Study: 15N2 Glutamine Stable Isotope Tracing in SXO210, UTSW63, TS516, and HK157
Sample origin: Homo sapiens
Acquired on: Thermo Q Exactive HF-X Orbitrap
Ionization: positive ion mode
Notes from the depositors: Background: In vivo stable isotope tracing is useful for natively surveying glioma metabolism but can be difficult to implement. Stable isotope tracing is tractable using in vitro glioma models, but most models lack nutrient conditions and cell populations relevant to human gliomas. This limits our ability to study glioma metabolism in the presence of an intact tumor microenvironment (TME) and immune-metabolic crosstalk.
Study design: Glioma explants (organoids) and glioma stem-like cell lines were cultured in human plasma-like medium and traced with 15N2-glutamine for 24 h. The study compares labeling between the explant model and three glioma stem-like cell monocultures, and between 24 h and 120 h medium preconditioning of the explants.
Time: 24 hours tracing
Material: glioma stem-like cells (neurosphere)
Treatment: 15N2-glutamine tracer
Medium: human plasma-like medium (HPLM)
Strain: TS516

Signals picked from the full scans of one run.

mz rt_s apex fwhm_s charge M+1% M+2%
133.085 95 1.6e5 18 - - -
118.061 95 1.2e5 17 - - -
83.082 95 1.2e5 36 - - -
508.374 95 1.1e5 15 - - -
371.325 97 5.4e5 25 - - -
212.148 97 4.5e5 10 - - -
480.343 97 1.7e5 11 - - -
344.242 97 1.6e5 17 - - -
89.059 97 1.5e5 6 - - -
352.132 97 1.1e5 5 - - -
716.432 97 9.4e4 8 - - -
357.087 98 4.7e5 9 - - -
300.352 98 2.7e5 41 - - -
283.281 98 2.1e5 22 - - -
192.159 98 2.0e5 11 - - -
90.091 98 1.9e5 22 - - -
374.316 98 1.5e5 32 - - -
482.359 99 2.1e5 22 - - -
466.328 99 2.1e5 14 - - -
202.143 99 1.9e5 10 - - -
307.110 99 1.9e5 6 - - -
304.269 99 1.6e5 16 - - -
74.060 99 1.5e5 25 - - -
256.263 99 1.5e5 15 - - -
364.260 99 1.4e5 9 - - -
146.081 99 1.1e5 10 - - -
298.442 99 8.8e4 13 - - -
304.289 100 4.6e5 14 - - -
304.397 100 4.4e5 14 - - -
340.257 100 1.7e5 22 - - -
359.289 100 1.4e5 19 - - -
771.571 100 1.2e5 9 - - -
781.592 100 1.0e5 14 - - -
809.585 100 1.0e5 7 - - -
108.080 100 7.6e4 9 - - -
105.070 100 6.9e4 9 - - -
494.322 101 4.0e5 32 1 20 -
464.312 101 2.6e5 28 - - -
442.351 101 2.3e5 16 - - -
368.288 101 1.2e5 18 - - -
453.341 101 1.1e5 12 - - -
111.091 101 9.0e4 8 - - -
400.377 101 8.5e4 15 - - -
468.307 102 2.4e5 25 - - -
463.146 102 2.1e5 8 - - -
727.544 102 1.3e5 15 - - -
313.273 102 8.6e4 10 - - -
480.306 103 5.5e5 23 1 27 -
423.287 103 2.5e5 23 - - -
372.328 103 1.8e5 17 - - -
79.989 103 1.6e5 26 - - -
332.364 103 1.3e5 19 - - -
332.307 103 1.2e5 9 - - -
215.977 103 1.1e5 6 - - -
81.044 103 9.5e4 15 - - -
763.529 103 8.9e4 15 - - -
444.235 103 7.9e4 17 - - -
328.247 103 7.8e4 7 - - -
304.312 106 3.6e5 18 - - -
332.346 106 1.6e5 22 - - -
227.163 106 1.2e5 6 - - -
193.054 106 1.2e5 11 - - -
304.334 106 1.1e5 10 - - -
438.296 107 4.4e5 26 - - -
241.235 107 2.1e5 30 - - -
130.086 107 9.8e4 8 - - -
363.288 107 9.1e4 11 - - -
180.174 108 5.4e5 7 - - -
208.169 108 3.5e5 9 - - -
309.125 108 2.7e5 10 - - -
306.263 108 2.3e5 16 - - -
89.059 108 1.7e5 5 - - -
298.200 108 1.7e5 11 - - -
209.153 108 1.5e5 17 - - -
147.055 108 1.5e5 7 - - -
282.145 108 1.4e5 7 - - -
339.344 108 9.0e4 8 - - -
266.172 109 5.1e5 8 - - -
227.174 109 3.6e5 11 - - -
173.078 109 3.4e5 7 - - -
332.219 109 2.6e5 26 - - -
303.191 109 2.0e5 15 - - -
163.147 109 1.5e5 10 - - -
128.107 109 1.2e5 7 - - -
118.061 109 1.1e5 14 - - -
304.259 109 9.4e4 19 - - -
209.012 109 7.0e4 8 - - -
346.309 110 5.0e5 24 1 31 -
482.322 110 4.3e5 20 1 25 -
332.342 110 4.2e5 22 - - -
342.226 110 2.7e5 7 - - -
338.260 110 2.7e5 34 - - -
102.055 110 2.5e5 8 - - -
242.283 110 1.6e5 15 - - -
332.440 110 1.6e5 14 - - -
181.158 110 1.4e5 7 - - -
341.304 110 1.4e5 21 - - -
107.085 110 1.3e5 25 - - -
388.304 110 1.0e5 11 - - -
347.253 110 9.9e4 10 - - -
